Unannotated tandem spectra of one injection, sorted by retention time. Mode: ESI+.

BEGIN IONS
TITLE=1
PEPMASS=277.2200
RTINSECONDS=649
135.1438 207
149.1077 235
163.2040 156
221.1093 999
231.2045 91
241.1499 145
243.1803 123
249.2083 79
259.2929 407
261.1649 178
END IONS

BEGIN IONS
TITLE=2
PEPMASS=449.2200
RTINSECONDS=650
165.0325 27
298.1306 24
299.1315 11
353.1907 44
354.1938 220
355.1962 151
391.1458 27
392.1500 131
393.1524 90
449.2157 999
END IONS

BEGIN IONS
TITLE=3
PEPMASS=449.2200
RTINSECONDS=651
353.2248 112
354.2080 688
355.1740 253
391.1786 224
392.1492 999
393.1349 388
END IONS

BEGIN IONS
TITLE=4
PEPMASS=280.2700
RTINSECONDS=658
170.1630 40
244.2405 50
245.2112 438
262.2618 114
263.2117 999
END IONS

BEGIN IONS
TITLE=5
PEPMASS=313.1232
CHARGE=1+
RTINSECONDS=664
83.0570 578
174.9574 246
226.9705 63
231.0851 40
257.0076 999
END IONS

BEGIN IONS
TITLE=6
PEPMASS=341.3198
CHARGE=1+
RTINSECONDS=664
95.0861 497
109.1019 497
187.1487 495
205.1615 439
223.1700 608
281.1551 923
323.1680 604
324.9885 999
325.9922 498
341.3212 872
END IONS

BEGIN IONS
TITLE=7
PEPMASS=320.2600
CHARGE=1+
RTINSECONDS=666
260.2129 65
288.1351 40
302.2035 354
303.2713 999
END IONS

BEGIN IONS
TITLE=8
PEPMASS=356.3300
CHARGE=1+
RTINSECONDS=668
268.0693 308
270.1010 443
293.2697 324
307.2337 696
310.3655 242
311.3350 490
324.3056 249
326.3470 295
338.2931 970
339.2557 999
END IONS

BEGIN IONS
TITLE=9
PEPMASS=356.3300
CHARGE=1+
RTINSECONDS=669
266.2625 195
269.1292 199
270.2871 335
300.2661 276
307.2499 502
310.2389 247
326.1067 214
328.2968 170
338.2103 576
339.2884 999
END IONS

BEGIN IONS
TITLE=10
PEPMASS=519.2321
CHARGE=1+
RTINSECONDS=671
181.0273 19
203.0847 30
233.0956 376
313.1221 32
331.1329 24
369.1856 116
387.1959 30
463.1680 451
519.2313 999
END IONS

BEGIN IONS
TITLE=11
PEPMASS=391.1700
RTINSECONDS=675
113.1349 411
148.9996 999
167.0756 298
261.1129 180
279.2262 979
297.1094 414
331.2258 190
359.2069 185
373.3173 331
374.3106 255
END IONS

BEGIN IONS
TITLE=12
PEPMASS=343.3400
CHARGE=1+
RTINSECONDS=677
243.1185 363
271.2000 232
280.3059 999
283.1102 195
298.2111 563
307.2601 115
311.2027 105
313.0228 270
325.1193 589
326.2398 117
END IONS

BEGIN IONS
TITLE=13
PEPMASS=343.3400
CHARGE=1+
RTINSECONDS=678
243.0812 470
271.2350 77
280.2810 999
298.1261 624
299.1020 239
301.2461 82
311.1231 117
313.0536 297
325.2183 836
326.1613 165
END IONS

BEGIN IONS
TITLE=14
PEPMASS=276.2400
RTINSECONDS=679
161.0998 66
175.1509 58
241.1692 182
258.2031 119
259.1835 999
END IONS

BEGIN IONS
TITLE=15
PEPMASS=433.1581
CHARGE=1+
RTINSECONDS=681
215.0857 118
223.0096 95
244.9341 158
279.0817 321
321.0036 434
335.1979 83
377.0891 999
388.2892 54
END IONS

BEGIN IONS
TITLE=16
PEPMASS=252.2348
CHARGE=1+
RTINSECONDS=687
147.0380 82
164.1109 148
175.1780 94
176.1028 76
196.1198 757
220.1679 126
224.1018 105
234.1901 571
235.2056 999
243.2376 80
END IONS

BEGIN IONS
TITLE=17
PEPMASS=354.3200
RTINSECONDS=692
103.1368 999
175.0626 551
267.0609 151
298.2174 94
309.1359 267
318.3668 125
322.2820 100
335.1842 98
336.2604 264
337.1488 647
END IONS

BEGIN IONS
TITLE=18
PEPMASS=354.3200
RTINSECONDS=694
103.0513 999
175.1373 660
267.0415 94
282.1899 80
296.1875 77
298.0682 58
309.2281 141
309.8993 56
336.2273 326
337.3330 467
END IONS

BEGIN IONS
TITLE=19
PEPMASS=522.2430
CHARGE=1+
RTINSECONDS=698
303.1675 49
337.0262 116
393.0888 999
421.1203 773
449.1507 152
451.1696 94
477.1832 842
END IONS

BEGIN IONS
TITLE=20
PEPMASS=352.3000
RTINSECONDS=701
165.1176 139
222.1777 147
278.2246 224
289.3587 250
296.2587 194
307.2670 159
316.3387 160
324.1885 162
334.3045 977
335.3303 999
END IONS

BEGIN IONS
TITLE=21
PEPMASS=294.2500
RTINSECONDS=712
170.0878 258
196.1723 56
241.1672 65
259.1604 231
276.1947 581
277.1802 999
END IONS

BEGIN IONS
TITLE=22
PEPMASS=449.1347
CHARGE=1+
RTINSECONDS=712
98.9928 131
196.9230 189
256.9940 70
313.1437 69
336.9075 187
354.1769 69
369.1943 154
392.1356 92
393.0273 999
449.1301 250
END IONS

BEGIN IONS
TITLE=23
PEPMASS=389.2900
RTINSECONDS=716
269.1814 112
311.2294 125
326.2878 356
329.0246 133
332.3175 146
333.2189 871
343.3640 299
344.3623 534
371.2358 999
372.2502 522
END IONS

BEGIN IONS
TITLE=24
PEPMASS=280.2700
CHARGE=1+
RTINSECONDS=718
244.1929 40
245.1797 393
262.2098 115
263.2004 999
END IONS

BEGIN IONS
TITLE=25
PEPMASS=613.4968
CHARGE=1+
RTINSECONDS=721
318.2878 999
355.0830 199
356.0284 355
357.0918 527
358.0593 429
359.1067 170
557.2640 347
568.3558 107
595.1137 182
596.5235 305
END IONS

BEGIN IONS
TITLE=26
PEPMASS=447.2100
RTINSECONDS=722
353.1657 576
354.2314 76
391.1002 999
392.1325 84
429.3717 74
430.3934 46
431.1652 75
END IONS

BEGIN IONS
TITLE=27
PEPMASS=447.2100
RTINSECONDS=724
353.2039 556
354.2216 68
391.1745 999
392.1295 101
429.3816 65
430.4088 75
431.1974 55
447.2155 238
END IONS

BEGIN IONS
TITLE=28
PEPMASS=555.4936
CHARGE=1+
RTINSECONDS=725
499.1855 90
503.5709 77
520.5585 220
521.5042 239
537.3500 58
538.4554 999
539.4692 44
546.9982 74
END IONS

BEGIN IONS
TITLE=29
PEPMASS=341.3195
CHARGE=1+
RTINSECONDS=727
100.0368 125
114.0581 132
128.1037 57
182.0676 236
275.2263 65
278.2292 999
293.2146 559
296.2589 144
323.2737 361
324.2791 401
END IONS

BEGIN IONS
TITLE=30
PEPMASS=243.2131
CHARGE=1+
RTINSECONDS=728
131.0048 267
145.0762 417
147.1952 349
159.0807 530
161.1453 526
173.1716 999
187.1570 748
201.1518 430
211.1998 201
215.1633 391
END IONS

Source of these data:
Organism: Mus musculus
MS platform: LTQ Orbitrap Velos
Preparation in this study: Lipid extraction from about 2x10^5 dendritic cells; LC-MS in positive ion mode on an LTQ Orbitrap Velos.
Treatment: mock inoculum
Method: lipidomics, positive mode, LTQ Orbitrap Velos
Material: dendritic cells
Time: 4 h
Dataset: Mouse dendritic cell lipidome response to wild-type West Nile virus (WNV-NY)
